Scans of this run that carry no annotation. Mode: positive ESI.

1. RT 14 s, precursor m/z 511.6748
| m/z | rel. int. |
|---|---|
| 138.056 | 80 |
| 186.076 | 40 |
| 204.087 | 41 |
| 331.099 | 40 |
| 347.095 | 45 |
| 365.105 | 999 |
| 366.109 | 166 |
| 367.113 | 35 |

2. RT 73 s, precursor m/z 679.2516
| m/z | rel. int. |
|---|---|
| 337.105 | 524 |
| 338.109 | 121 |
| 365.136 | 999 |
| 366.138 | 232 |

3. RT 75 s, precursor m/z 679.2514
| m/z | rel. int. |
|---|---|
| 337.104 | 446 |
| 338.107 | 66 |
| 365.136 | 999 |
| 366.139 | 160 |

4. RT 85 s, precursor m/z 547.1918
| m/z | rel. int. |
|---|---|
| 233.078 | 127 |
| 337.105 | 999 |
| 338.107 | 235 |

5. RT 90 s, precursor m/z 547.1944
| m/z | rel. int. |
|---|---|
| 233.078 | 164 |
| 337.104 | 999 |
| 338.109 | 249 |
| 339.112 | 32 |

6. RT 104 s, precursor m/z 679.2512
| m/z | rel. int. |
|---|---|
| 337.105 | 512 |
| 338.106 | 140 |
| 365.137 | 999 |
| 366.140 | 276 |

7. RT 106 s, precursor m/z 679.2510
| m/z | rel. int. |
|---|---|
| 337.105 | 547 |
| 338.107 | 117 |
| 365.135 | 999 |
| 366.142 | 201 |

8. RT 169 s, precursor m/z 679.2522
| m/z | rel. int. |
|---|---|
| 337.106 | 512 |
| 338.108 | 93 |
| 365.136 | 999 |
| 366.140 | 230 |

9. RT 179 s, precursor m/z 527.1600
| m/z | rel. int. |
|---|---|
| 149.057 | 51 |
| 193.040 | 50 |
| 195.032 | 94 |
| 213.043 | 305 |
| 231.055 | 869 |
| 232.057 | 86 |
| 249.066 | 999 |
| 250.071 | 196 |
| 251.076 | 49 |
| 285.068 | 80 |
| 371.082 | 172 |
| 387.123 | 51 |
| 389.093 | 115 |
| 405.127 | 106 |
| 527.160 | 470 |

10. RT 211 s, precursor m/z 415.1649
| m/z | rel. int. |
|---|---|
| 173.060 | 31 |
| 189.046 | 56 |
| 209.049 | 57 |
| 227.059 | 299 |
| 245.070 | 967 |
| 246.074 | 105 |
| 263.081 | 999 |
| 264.083 | 87 |
| 281.091 | 53 |
| 415.165 | 60 |

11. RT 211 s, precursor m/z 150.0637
| m/z | rel. int. |
|---|---|
| 77.041 | 239 |
| 95.050 | 237 |
| 105.036 | 999 |
| 106.039 | 71 |
| 150.066 | 35 |

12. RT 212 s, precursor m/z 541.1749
| m/z | rel. int. |
|---|---|
| 149.061 | 35 |
| 209.049 | 72 |
| 227.061 | 203 |
| 245.071 | 745 |
| 246.074 | 110 |
| 263.081 | 999 |
| 264.084 | 109 |
| 267.055 | 40 |
| 281.093 | 87 |
| 285.066 | 48 |
| 337.110 | 49 |
| 351.173 | 44 |
| 371.082 | 183 |
| 372.075 | 35 |
| 389.092 | 105 |
| 390.096 | 42 |
| 419.133 | 75 |
| 420.139 | 32 |
| 437.152 | 31 |
| 539.291 | 73 |
| 541.175 | 515 |

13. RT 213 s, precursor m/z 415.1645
| m/z | rel. int. |
|---|---|
| 189.045 | 47 |
| 209.047 | 42 |
| 227.060 | 322 |
| 245.070 | 999 |
| 246.073 | 94 |
| 263.080 | 968 |
| 264.084 | 107 |
| 265.083 | 34 |
| 281.090 | 47 |
| 415.164 | 63 |

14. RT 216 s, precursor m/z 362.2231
| m/z | rel. int. |
|---|---|
| 89.061 | 41 |
| 95.049 | 54 |
| 105.034 | 898 |
| 106.035 | 81 |
| 133.085 | 48 |
| 163.076 | 999 |
| 164.080 | 109 |
| 215.025 | 46 |
| 267.034 | 38 |

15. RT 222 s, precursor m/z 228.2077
| m/z | rel. int. |
|---|---|
| 95.051 | 38 |
| 105.035 | 999 |
| 106.039 | 35 |
| 149.060 | 787 |
| 150.063 | 44 |
| 160.994 | 30 |
| 179.002 | 74 |
| 197.014 | 136 |
| 215.023 | 151 |

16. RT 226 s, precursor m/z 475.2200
| m/z | rel. int. |
|---|---|
| 130.066 | 154 |
| 131.066 | 31 |
| 144.083 | 31 |
| 146.061 | 43 |
| 156.082 | 48 |
| 181.048 | 40 |
| 183.094 | 219 |
| 184.077 | 611 |
| 185.081 | 75 |
| 188.070 | 122 |
| 189.075 | 31 |
| 213.087 | 31 |
| 213.122 | 42 |
| 215.021 | 38 |
| 223.076 | 66 |
| 229.098 | 999 |
| 230.101 | 185 |
| 237.092 | 38 |
| 238.093 | 38 |
| 251.111 | 35 |
| 257.090 | 55 |
| 279.136 | 199 |
| 297.150 | 101 |
| 307.149 | 31 |
| 325.157 | 35 |
| 342.182 | 44 |

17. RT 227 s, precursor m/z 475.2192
| m/z | rel. int. |
|---|---|
| 130.066 | 90 |
| 183.093 | 185 |
| 184.076 | 512 |
| 185.080 | 63 |
| 188.069 | 57 |
| 189.073 | 34 |
| 211.086 | 32 |
| 213.123 | 41 |
| 229.097 | 999 |
| 230.101 | 118 |
| 257.096 | 35 |
| 297.160 | 43 |
| 342.186 | 32 |

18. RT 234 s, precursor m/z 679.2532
| m/z | rel. int. |
|---|---|
| 337.106 | 561 |
| 338.107 | 96 |
| 365.137 | 999 |
| 366.140 | 253 |
| 367.142 | 36 |

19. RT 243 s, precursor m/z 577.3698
| m/z | rel. int. |
|---|---|
| 89.059 | 69 |
| 105.035 | 47 |
| 133.089 | 77 |
| 136.924 | 60 |
| 149.058 | 46 |
| 172.944 | 73 |
| 190.953 | 51 |
| 195.960 | 51 |
| 197.011 | 54 |
| 261.111 | 399 |
| 262.117 | 54 |
| 337.106 | 672 |
| 338.109 | 113 |
| 365.137 | 999 |
| 366.138 | 186 |
| 389.196 | 51 |
| 469.163 | 131 |
| 470.162 | 106 |
| 471.168 | 54 |
| 487.166 | 256 |
| 487.549 | 78 |
| 488.174 | 74 |
| 489.169 | 93 |
| 575.237 | 121 |

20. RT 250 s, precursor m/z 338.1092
| m/z | rel. int. |
|---|---|
| 105.035 | 203 |
| 131.002 | 213 |
| 149.014 | 160 |
| 149.061 | 194 |
| 169.019 | 153 |
| 197.012 | 119 |
| 215.024 | 189 |
| 338.109 | 999 |

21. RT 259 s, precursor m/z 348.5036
| m/z | rel. int. |
|---|---|
| 105.033 | 741 |
| 149.061 | 251 |
| 149.097 | 354 |
| 215.023 | 428 |
| 302.190 | 999 |

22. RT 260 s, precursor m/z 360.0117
| m/z | rel. int. |
|---|---|
| 105.034 | 687 |
| 106.037 | 76 |
| 163.076 | 999 |
| 164.080 | 108 |
| 215.024 | 49 |

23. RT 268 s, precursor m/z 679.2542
| m/z | rel. int. |
|---|---|
| 337.106 | 546 |
| 338.109 | 86 |
| 365.138 | 999 |
| 366.141 | 195 |

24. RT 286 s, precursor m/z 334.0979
| m/z | rel. int. |
|---|---|
| 105.035 | 303 |
| 149.060 | 999 |
| 150.065 | 93 |
| 215.023 | 31 |

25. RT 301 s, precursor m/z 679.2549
| m/z | rel. int. |
|---|---|
| 337.106 | 497 |
| 338.108 | 119 |
| 365.137 | 999 |
| 366.141 | 216 |

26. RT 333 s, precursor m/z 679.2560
| m/z | rel. int. |
|---|---|
| 337.107 | 497 |
| 338.108 | 118 |
| 365.138 | 999 |
| 366.141 | 196 |
| 367.144 | 50 |

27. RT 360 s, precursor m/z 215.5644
| m/z | rel. int. |
|---|---|
| 77.041 | 107 |
| 95.051 | 98 |
| 105.035 | 999 |
| 106.039 | 41 |
| 117.004 | 48 |
| 160.992 | 224 |
| 179.003 | 460 |
| 180.006 | 47 |
| 184.006 | 44 |
| 197.013 | 907 |
| 198.017 | 35 |

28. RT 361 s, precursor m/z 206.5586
| m/z | rel. int. |
|---|---|
| 77.042 | 103 |
| 95.050 | 128 |
| 105.036 | 999 |
| 106.041 | 34 |
| 117.002 | 41 |
| 150.985 | 140 |
| 160.993 | 169 |
| 168.996 | 58 |
| 179.003 | 498 |
| 197.014 | 772 |
| 198.019 | 58 |
| 201.005 | 37 |

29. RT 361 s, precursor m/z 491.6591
| m/z | rel. int. |
|---|---|
| 105.035 | 421 |
| 106.038 | 32 |
| 149.061 | 661 |
| 150.064 | 67 |
| 179.003 | 38 |
| 197.014 | 72 |
| 215.024 | 111 |
| 267.055 | 60 |
| 285.066 | 93 |
| 334.099 | 999 |
| 335.101 | 123 |
| 345.067 | 36 |
| 371.083 | 130 |
| 389.092 | 89 |
| 475.109 | 312 |
| 476.113 | 84 |

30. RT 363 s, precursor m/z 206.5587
| m/z | rel. int. |
|---|---|
| 77.040 | 140 |
| 95.051 | 216 |
| 105.035 | 999 |
| 106.042 | 52 |
| 117.002 | 45 |
| 150.986 | 111 |
| 160.992 | 269 |
| 161.998 | 38 |
| 165.994 | 39 |
| 168.996 | 46 |
| 179.002 | 308 |
| 197.014 | 731 |
| 198.020 | 45 |

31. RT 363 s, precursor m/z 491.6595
| m/z | rel. int. |
|---|---|
| 105.035 | 428 |
| 106.038 | 42 |
| 149.061 | 713 |
| 150.065 | 74 |
| 179.003 | 37 |
| 197.014 | 98 |
| 215.024 | 140 |
| 267.056 | 63 |
| 285.067 | 113 |
| 334.099 | 999 |
| 335.102 | 127 |
| 345.066 | 41 |
| 371.083 | 138 |
| 372.085 | 32 |
| 389.092 | 78 |
| 475.109 | 337 |
| 476.113 | 93 |

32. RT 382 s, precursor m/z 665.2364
| m/z | rel. int. |
|---|---|
| 149.061 | 40 |
| 337.108 | 679 |
| 338.110 | 175 |
| 351.062 | 36 |
| 351.122 | 999 |
| 352.126 | 143 |
| 353.122 | 41 |
| 367.177 | 33 |
| 371.214 | 59 |
| 407.058 | 57 |
| 622.034 | 191 |

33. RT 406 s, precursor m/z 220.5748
| m/z | rel. int. |
|---|---|
| 77.042 | 89 |
| 95.050 | 177 |
| 105.036 | 863 |
| 106.042 | 82 |
| 150.986 | 241 |
| 151.992 | 52 |
| 160.993 | 151 |
| 168.995 | 73 |
| 179.004 | 320 |
| 184.003 | 53 |
| 197.013 | 720 |
| 212.990 | 45 |
| 215.024 | 999 |
| 216.029 | 119 |

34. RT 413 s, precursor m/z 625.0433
| m/z | rel. int. |
|---|---|
| 477.992 | 41 |
| 540.009 | 103 |
| 558.020 | 38 |
| 622.033 | 999 |
| 623.036 | 170 |

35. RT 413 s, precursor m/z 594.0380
| m/z | rel. int. |
|---|---|
| 73.029 | 219 |
| 89.062 | 699 |
| 102.070 | 300 |
| 121.067 | 335 |
| 133.086 | 999 |
| 144.077 | 517 |
| 147.082 | 234 |
| 166.091 | 314 |
| 177.113 | 670 |
| 188.105 | 320 |
| 207.057 | 180 |
| 210.122 | 325 |
| 247.207 | 709 |
| 248.216 | 161 |
| 291.231 | 335 |
| 337.098 | 163 |
| 363.178 | 252 |
| 407.206 | 362 |
| 419.230 | 170 |
| 451.234 | 298 |
| 452.242 | 368 |
| 495.258 | 594 |
| 525.283 | 180 |
| 591.408 | 194 |

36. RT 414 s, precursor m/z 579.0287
| m/z | rel. int. |
|---|---|
| 89.062 | 656 |
| 102.067 | 160 |
| 121.066 | 625 |
| 124.082 | 273 |
| 133.087 | 999 |
| 144.078 | 394 |
| 147.082 | 252 |
| 149.097 | 200 |
| 165.089 | 239 |
| 166.093 | 321 |
| 177.112 | 685 |
| 188.104 | 202 |
| 247.208 | 591 |
| 248.214 | 186 |
| 261.106 | 241 |
| 267.162 | 169 |
| 291.235 | 205 |
| 337.107 | 194 |
| 337.203 | 264 |
| 338.110 | 189 |
| 363.182 | 244 |
| 366.138 | 189 |
| 407.204 | 306 |
| 408.204 | 236 |
| 451.232 | 604 |
| 495.256 | 384 |

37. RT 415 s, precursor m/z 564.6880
| m/z | rel. int. |
|---|---|
| 89.062 | 658 |
| 102.070 | 189 |
| 121.066 | 320 |
| 133.086 | 999 |
| 144.077 | 358 |
| 147.081 | 306 |
| 149.101 | 171 |
| 153.078 | 179 |
| 165.092 | 283 |
| 166.091 | 206 |
| 177.114 | 526 |
| 247.205 | 432 |
| 291.237 | 240 |
| 337.207 | 176 |
| 363.178 | 168 |
| 407.213 | 453 |
| 451.233 | 546 |
| 495.255 | 323 |
| 561.400 | 957 |
| 561.502 | 179 |
| 562.406 | 439 |

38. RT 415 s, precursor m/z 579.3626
| m/z | rel. int. |
|---|---|
| 89.062 | 379 |
| 102.068 | 193 |
| 121.066 | 315 |
| 124.086 | 170 |
| 133.087 | 999 |
| 144.079 | 463 |
| 147.081 | 215 |
| 161.066 | 164 |
| 166.092 | 448 |
| 177.112 | 809 |
| 247.204 | 381 |
| 251.080 | 227 |
| 254.146 | 195 |
| 277.099 | 177 |
| 291.234 | 359 |
| 311.208 | 189 |
| 337.104 | 229 |
| 337.203 | 282 |
| 363.182 | 198 |
| 407.208 | 628 |
| 451.237 | 440 |
| 463.252 | 162 |
| 495.258 | 288 |

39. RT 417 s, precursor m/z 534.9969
| m/z | rel. int. |
|---|---|
| 85.104 | 259 |
| 89.062 | 999 |
| 105.031 | 235 |
| 121.068 | 381 |
| 124.081 | 476 |
| 133.089 | 663 |
| 144.077 | 244 |
| 149.100 | 294 |
| 156.083 | 366 |
| 166.090 | 250 |
| 177.114 | 259 |
| 215.027 | 235 |
| 247.210 | 404 |
| 275.158 | 268 |
| 319.194 | 259 |
| 337.210 | 517 |
| 353.204 | 312 |
| 407.209 | 586 |
| 408.210 | 241 |
| 451.232 | 389 |
| 495.263 | 470 |
| 533.320 | 315 |

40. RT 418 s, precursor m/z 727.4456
| m/z | rel. int. |
|---|---|
| 85.104 | 13 |
| 87.047 | 14 |
| 89.063 | 58 |
| 121.067 | 23 |
| 133.087 | 91 |
| 144.078 | 27 |
| 163.110 | 14 |
| 165.093 | 17 |
| 166.092 | 34 |
| 177.113 | 46 |
| 188.104 | 27 |
| 210.123 | 16 |
| 221.137 | 14 |
| 247.207 | 75 |
| 291.232 | 57 |
| 292.236 | 12 |
| 363.187 | 20 |
| 407.209 | 36 |
| 451.230 | 31 |
| 452.237 | 15 |
| 495.260 | 24 |
| 496.267 | 17 |
| 661.397 | 21 |
| 669.391 | 15 |
| 724.428 | 55 |
| 724.946 | 43 |
| 725.442 | 27 |
| 727.441 | 999 |

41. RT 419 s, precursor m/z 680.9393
| m/z | rel. int. |
|---|---|
| 89.062 | 53 |
| 133.087 | 111 |
| 144.079 | 76 |
| 166.093 | 33 |
| 177.114 | 71 |
| 247.207 | 79 |
| 291.234 | 53 |
| 337.107 | 491 |
| 338.108 | 117 |
| 365.138 | 999 |
| 366.142 | 219 |
| 367.142 | 40 |
| 407.208 | 31 |

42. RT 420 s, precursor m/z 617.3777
| m/z | rel. int. |
|---|---|
| 89.061 | 49 |
| 133.087 | 85 |
| 144.077 | 51 |
| 177.115 | 40 |
| 247.207 | 52 |
| 269.939 | 32 |
| 287.948 | 34 |
| 289.944 | 53 |
| 311.949 | 35 |
| 329.961 | 34 |
| 331.955 | 83 |
| 337.109 | 85 |
| 351.962 | 72 |
| 353.956 | 32 |
| 393.973 | 196 |
| 395.969 | 37 |
| 413.978 | 157 |
| 415.975 | 148 |
| 455.991 | 221 |
| 457.986 | 63 |
| 475.996 | 188 |
| 477.991 | 385 |
| 540.010 | 964 |
| 541.011 | 32 |
| 558.020 | 340 |
| 614.368 | 90 |
| 614.871 | 52 |
| 617.377 | 999 |

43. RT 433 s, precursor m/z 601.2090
| m/z | rel. int. |
|---|---|
| 89.062 | 31 |
| 105.035 | 15 |
| 133.087 | 89 |
| 149.061 | 18 |
| 177.115 | 17 |
| 233.079 | 145 |
| 234.083 | 30 |
| 261.107 | 35 |
| 265.253 | 14 |
| 285.246 | 20 |
| 337.110 | 18 |
| 365.134 | 24 |
| 381.098 | 195 |
| 382.100 | 45 |
| 407.058 | 24 |
| 416.255 | 14 |
| 479.173 | 124 |
| 480.181 | 26 |
| 599.357 | 32 |
| 601.209 | 999 |

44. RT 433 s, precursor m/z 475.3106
| m/z | rel. int. |
|---|---|
| 105.034 | 101 |
| 133.086 | 75 |
| 149.016 | 55 |
| 177.112 | 83 |
| 217.131 | 166 |
| 285.069 | 87 |
| 285.173 | 109 |
| 285.243 | 60 |
| 303.185 | 237 |
| 321.194 | 83 |
| 322.225 | 101 |
| 359.211 | 66 |
| 389.100 | 81 |
| 472.306 | 170 |
| 472.797 | 163 |
| 473.300 | 116 |
| 473.345 | 227 |
| 475.311 | 999 |

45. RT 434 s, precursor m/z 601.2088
| m/z | rel. int. |
|---|---|
| 89.062 | 76 |
| 133.088 | 66 |
| 134.092 | 16 |
| 177.115 | 15 |
| 233.079 | 185 |
| 234.084 | 23 |
| 261.113 | 22 |
| 265.251 | 16 |
| 285.066 | 16 |
| 303.187 | 13 |
| 313.153 | 12 |
| 365.135 | 24 |
| 381.098 | 229 |
| 382.100 | 43 |
| 407.058 | 34 |
| 421.142 | 13 |
| 479.169 | 152 |
| 480.176 | 41 |
| 599.379 | 20 |
| 601.209 | 999 |

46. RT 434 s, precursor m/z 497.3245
| m/z | rel. int. |
|---|---|
| 89.062 | 61 |
| 133.087 | 67 |
| 144.079 | 42 |
| 149.061 | 36 |
| 167.025 | 36 |
| 177.115 | 53 |
| 196.112 | 38 |
| 285.173 | 39 |
| 303.188 | 64 |
| 335.191 | 79 |
| 419.224 | 35 |
| 494.316 | 229 |
| 494.816 | 121 |
| 495.310 | 67 |
| 497.324 | 999 |

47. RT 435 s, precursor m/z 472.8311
| m/z | rel. int. |
|---|---|
| 89.061 | 664 |
| 133.088 | 999 |
| 149.062 | 651 |
| 166.094 | 497 |
| 197.013 | 670 |
| 303.186 | 799 |
| 359.216 | 922 |
| 377.224 | 522 |

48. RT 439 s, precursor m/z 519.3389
| m/z | rel. int. |
|---|---|
| 89.064 | 43 |
| 105.027 | 30 |
| 133.085 | 42 |
| 215.020 | 29 |
| 516.328 | 109 |
| 516.827 | 102 |
| 517.332 | 79 |
| 517.373 | 104 |
| 519.338 | 999 |

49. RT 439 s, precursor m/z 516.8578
| m/z | rel. int. |
|---|---|
| 89.058 | 493 |
| 133.089 | 999 |
| 144.080 | 493 |
| 177.111 | 421 |
| 188.107 | 514 |
| 377.211 | 329 |

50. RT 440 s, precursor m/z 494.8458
| m/z | rel. int. |
|---|---|
| 85.102 | 386 |
| 89.061 | 679 |
| 133.088 | 999 |
| 144.077 | 466 |
| 177.114 | 617 |
| 215.027 | 453 |
| 333.189 | 750 |
| 355.214 | 368 |
| 377.218 | 399 |

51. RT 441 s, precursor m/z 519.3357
| m/z | rel. int. |
|---|---|
| 133.088 | 64 |
| 177.114 | 32 |
| 516.330 | 69 |
| 516.830 | 85 |
| 517.323 | 105 |
| 517.375 | 999 |
| 519.337 | 678 |

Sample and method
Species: Homo sapiens
Acquired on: maXis
Preparation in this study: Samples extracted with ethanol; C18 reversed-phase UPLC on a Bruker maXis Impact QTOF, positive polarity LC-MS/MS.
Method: C18 RP-UPLC maXis Impact positive mode
Material: feces
Clinical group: healthy late preterm infant
Repository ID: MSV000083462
